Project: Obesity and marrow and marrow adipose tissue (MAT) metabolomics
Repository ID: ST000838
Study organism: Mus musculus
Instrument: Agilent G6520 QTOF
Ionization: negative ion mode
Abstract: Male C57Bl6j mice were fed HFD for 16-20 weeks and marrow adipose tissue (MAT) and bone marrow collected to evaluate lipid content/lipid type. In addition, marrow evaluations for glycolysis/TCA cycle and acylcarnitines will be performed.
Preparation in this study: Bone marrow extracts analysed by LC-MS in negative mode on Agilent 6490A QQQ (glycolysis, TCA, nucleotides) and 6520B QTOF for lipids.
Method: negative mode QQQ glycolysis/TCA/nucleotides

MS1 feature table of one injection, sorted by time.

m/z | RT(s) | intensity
502.261 | 867 | 1.5e3
317.096 | 867 | 1.4e3
360.146 | 867 | 8.2e2
445.231 | 868 | 1.0e3
449.292 | 868 | 9.9e2
585.342 | 868 | 9.0e2
289.096 | 868 | 8.7e2
514.289 | 868 | 8.6e2
313.912 | 869 | 1.2e3
291.102 | 869 | 7.5e2
390.132 | 870 | 1.2e3
665.337 | 870 | 9.6e2
293.894 | 871 | 1.3e3
294.892 | 871 | 1.2e3
531.302 | 871 | 1.1e3
348.877 | 872 | 1.3e3
473.273 | 872 | 1.3e3
119.021 | 872 | 9.5e2
275.109 | 872 | 8.7e2
404.996 | 872 | 8.1e2
235.924 | 873 | 1.5e3
516.286 | 873 | 1.0e3
532.312 | 873 | 8.8e2
543.298 | 873 | 8.7e2
227.204 | 874 | 7.9e2
253.020 | 876 | 1.4e3
458.226 | 876 | 1.1e3
485.270 | 876 | 9.4e2
332.922 | 876 | 8.5e2
416.273 | 876 | 8.4e2
289.103 | 877 | 9.8e2
434.300 | 877 | 8.1e2
621.326 | 878 | 1.5e3
519.280 | 878 | 7.7e2
337.903 | 879 | 1.3e3
727.364 | 879 | 1.2e3
545.293 | 879 | 1.0e3
328.021 | 879 | 8.2e2
500.266 | 879 | 7.9e2
195.038 | 880 | 1.0e3
360.144 | 880 | 8.6e2
172.843 | 880 | 7.8e2
504.291 | 881 | 1.3e3
673.349 | 881 | 1.1e3
276.935 | 881 | 7.5e2
341.035 | 882 | 1.5e3
543.291 | 883 | 9.2e2
532.305 | 883 | 8.6e2
208.074 | 883 | 8.6e2
174.841 | 883 | 7.9e2
401.204 | 883 | 7.6e2
505.278 | 884 | 1.2e3
313.909 | 884 | 1.1e3
431.185 | 884 | 8.1e2
663.351 | 885 | 1.4e3
474.250 | 885 | 1.1e3
699.367 | 885 | 9.9e2
297.827 | 886 | 1.1e3
404.998 | 886 | 8.0e2
332.919 | 887 | 9.9e2
419.221 | 887 | 9.3e2
514.289 | 887 | 9.2e2
299.822 | 887 | 8.7e2
440.876 | 887 | 7.6e2
462.273 | 888 | 1.5e3
155.948 | 888 | 8.9e2
358.160 | 888 | 8.2e2
367.887 | 888 | 7.4e2
389.124 | 889 | 1.3e3
119.020 | 889 | 1.1e3
255.825 | 890 | 1.6e3
257.929 | 890 | 1.2e3
421.227 | 890 | 1.1e3
233.062 | 890 | 9.8e2
464.270 | 890 | 8.0e2
528.287 | 890 | 7.9e2
403.000 | 891 | 1.6e3
499.280 | 891 | 9.0e2
416.273 | 891 | 8.1e2
519.273 | 892 | 7.9e2
460.246 | 893 | 9.9e2
261.060 | 894 | 1.4e3
442.871 | 894 | 9.7e2
637.342 | 894 | 9.0e2
581.364 | 894 | 7.8e2
358.163 | 895 | 9.2e2
517.283 | 896 | 1.6e3
317.099 | 896 | 1.2e3
474.244 | 896 | 1.1e3
177.041 | 896 | 1.0e3
514.295 | 897 | 9.4e2
311.911 | 898 | 1.4e3
348.879 | 898 | 1.4e3
328.019 | 898 | 8.2e2
459.309 | 898 | 7.6e2
504.291 | 899 | 1.4e3
288.070 | 899 | 1.3e3
637.346 | 899 | 1.2e3
256.237 | 899 | 1.1e3
605.347 | 899 | 8.5e2
135.897 | 899 | 7.9e2
337.902 | 900 | 1.3e3
729.363 | 900 | 8.9e2
475.294 | 901 | 9.0e2
390.132 | 902 | 1.3e3
447.268 | 903 | 1.1e3
546.312 | 903 | 8.4e2
579.327 | 903 | 7.8e2
281.251 | 903 | 7.5e2
248.048 | 904 | 1.3e3
516.286 | 904 | 1.0e3
156.947 | 904 | 9.1e2
325.183 | 904 | 8.4e2
403.189 | 904 | 7.4e2
485.264 | 906 | 7.6e2
499.283 | 907 | 8.7e2
317.095 | 908 | 1.4e3
132.870 | 908 | 1.3e3
253.022 | 908 | 1.3e3
272.888 | 908 | 1.1e3
516.278 | 908 | 9.9e2
434.300 | 908 | 9.3e2
517.287 | 909 | 1.6e3
446.245 | 909 | 9.9e2
352.864 | 909 | 7.8e2
545.298 | 910 | 8.7e2
543.299 | 910 | 8.5e2
605.349 | 910 | 8.2e2
585.349 | 910 | 8.1e2
502.262 | 911 | 1.5e3
346.097 | 911 | 1.1e3
155.950 | 911 | 8.8e2
360.147 | 911 | 8.8e2
270.902 | 912 | 1.3e3
119.020 | 912 | 1.1e3
528.297 | 912 | 8.0e2
514.287 | 912 | 7.7e2
665.346 | 912 | 7.6e2
462.270 | 913 | 1.6e3
253.015 | 913 | 1.4e3
367.069 | 913 | 1.1e3
260.921 | 913 | 8.4e2
404.996 | 913 | 7.7e2
285.101 | 913 | 7.5e2
233.062 | 915 | 1.1e3
431.182 | 915 | 1.0e3
418.232 | 915 | 1.0e3
328.963 | 915 | 8.0e2
664.346 | 915 | 7.9e2
304.066 | 916 | 1.4e3
514.295 | 916 | 9.2e2
502.268 | 917 | 1.5e3
446.236 | 917 | 1.2e3
527.280 | 917 | 1.0e3
352.860 | 917 | 7.6e2
346.101 | 917 | 7.4e2
474.252 | 918 | 1.1e3
209.066 | 918 | 9.0e2
475.287 | 918 | 8.1e2
196.997 | 918 | 7.7e2
291.100 | 918 | 7.5e2
253.014 | 919 | 1.3e3
332.922 | 919 | 9.3e2
270.941 | 919 | 7.3e2
446.239 | 920 | 1.2e3
585.340 | 920 | 1.0e3
499.272 | 920 | 9.1e2
401.201 | 920 | 8.4e2
135.896 | 920 | 8.0e2
256.239 | 921 | 1.3e3
663.346 | 922 | 1.3e3
195.035 | 922 | 1.1e3
527.285 | 922 | 1.1e3
377.091 | 922 | 7.6e2
367.064 | 923 | 8.7e2
532.318 | 923 | 8.2e2
289.098 | 924 | 9.8e2
531.298 | 925 | 1.3e3
545.298 | 925 | 9.5e2
275.108 | 925 | 7.7e2
664.343 | 925 | 7.7e2
259.924 | 926 | 1.3e3
447.267 | 926 | 1.1e3
491.272 | 926 | 1.0e3
475.285 | 927 | 8.3e2
419.216 | 928 | 1.1e3
543.293 | 928 | 9.9e2
346.100 | 928 | 7.7e2
195.036 | 929 | 1.1e3
132.873 | 929 | 9.8e2
415.183 | 929 | 9.8e2
519.280 | 929 | 8.7e2
404.998 | 929 | 7.5e2
248.047 | 930 | 1.4e3
516.287 | 930 | 1.1e3
459.313 | 930 | 8.3e2
281.251 | 930 | 7.6e2
288.072 | 931 | 1.1e3
317.100 | 931 | 9.6e2
352.860 | 931 | 8.6e2
